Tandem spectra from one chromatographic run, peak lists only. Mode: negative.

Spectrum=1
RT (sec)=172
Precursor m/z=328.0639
#m/z	abundance
57.0335	67
58.0300	33
59.0157	33
61.9861	33
87.9698	33
92.9258	33
94.9249	67
134.0462	100
135.0437	33
176.0696	67

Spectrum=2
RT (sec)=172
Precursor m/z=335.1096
#m/z	abundance
46.9944	33
59.0136	33
85.0295	33
101.0059	33
111.0546	33
134.0494	33
143.0692	33
204.0581	33
205.0670	33
335.1057	100

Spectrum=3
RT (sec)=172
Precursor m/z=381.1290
#m/z	abundance
41.9978	33
87.9684	67
96.0067	33
111.0472	33
121.0488	67
125.0781	33
129.0345	33
134.0462	67
186.0804	33
207.1549	33
230.0645	33
233.0644	33
235.1391	100
235.1563	33
252.1454	33
259.0666	67
267.1714	100
291.0830	33
299.1524	33
311.1621	100
363.0302	33

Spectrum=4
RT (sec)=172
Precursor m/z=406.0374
#m/z	abundance
110.0455	12
120.9762	12
134.0494	58
157.0331	23
227.1984	12
235.1348	12
258.9196	12
270.0939	12
271.0531	12
271.1087	100
276.1011	12
311.1597	12
352.0337	12
369.9488	12
370.0569	12
370.9603	12

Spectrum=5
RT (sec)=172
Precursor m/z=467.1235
#m/z	abundance
134.0478	33
135.0486	33
147.0461	33
271.0971	100
271.1064	33
287.0528	67
287.0670	67
292.0835	33
333.0844	33
333.1126	33
334.1469	33
422.0930	33
431.1479	33
431.1771	67

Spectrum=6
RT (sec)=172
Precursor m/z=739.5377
#m/z	abundance
78.9588	3
281.2474	44
282.2521	3
506.3356	7
687.5413	100
688.5475	10
689.5655	52
690.5436	7
690.5806	3
702.3802	3

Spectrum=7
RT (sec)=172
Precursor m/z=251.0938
#m/z	abundance
43.0017	27
59.0114	2
61.0120	2
71.0125	2
73.0289	1
83.0176	2
85.0139	4
85.0295	2
87.0260	1
89.0219	3
99.0274	5
101.0215	2
115.0238	2
121.0535	1
129.0361	100
131.0518	18
135.0306	4
147.0478	69
161.0520	2
173.0620	2
233.0773	2
251.0978	20

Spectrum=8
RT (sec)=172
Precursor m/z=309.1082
#m/z	abundance
41.9996	20
59.0114	10
71.0125	10
74.0265	30
82.0182	10
91.0539	100
92.0582	20
96.9576	20
98.0273	20
99.0246	10
100.0283	10
129.0361	72
134.0494	50
138.1260	20
147.0495	73
177.0442	20
195.1492	40
227.1412	30
229.1341	30
238.0894	20
251.0867	20
251.1000	20

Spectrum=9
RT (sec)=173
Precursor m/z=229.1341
#m/z	abundance
41.9987	71
57.9734	18
74.0230	100
78.9601	18
82.0208	36
86.0237	18
87.0065	18
91.0580	71
94.9249	36
97.0394	53
100.0003	36
101.0046	53
109.0324	36
109.0412	71
117.0370	18
125.9977	18
127.9976	18
128.0199	36
141.0095	18
142.0208	53
143.0340	18
165.0045	18

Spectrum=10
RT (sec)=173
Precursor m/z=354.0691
#m/z	abundance
42.9981	9
74.0230	28
91.0486	9
94.0331	9
94.9825	18
109.0456	9
111.0562	9
123.0483	9
128.0262	9
134.0496	18
140.9762	9
146.0494	18
147.0445	18
163.0053	100
206.0140	28
207.0116	28
258.0818	28
259.0805	9
272.0699	9
274.0854	9
284.1015	9
335.9915	18

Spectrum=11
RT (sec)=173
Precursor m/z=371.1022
#m/z	abundance
59.0115	100
75.0030	33
87.0510	33
135.0520	33
163.0071	33
192.0544	33
194.0419	33
293.1246	33
353.0498	33

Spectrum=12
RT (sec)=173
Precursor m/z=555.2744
#m/z	abundance
94.9208	25
152.9939	25
281.2501	75
283.2519	50
297.2407	25
327.1948	25
327.2101	25
327.2253	100
330.2315	25
341.2195	25
341.2351	25
498.3213	25
506.3235	50

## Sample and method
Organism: Homo sapiens
Acquired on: ABI Sciex 6600 TripleTOF
Genotype: circLARP2 knockout
Material: Cultured cells
Strain: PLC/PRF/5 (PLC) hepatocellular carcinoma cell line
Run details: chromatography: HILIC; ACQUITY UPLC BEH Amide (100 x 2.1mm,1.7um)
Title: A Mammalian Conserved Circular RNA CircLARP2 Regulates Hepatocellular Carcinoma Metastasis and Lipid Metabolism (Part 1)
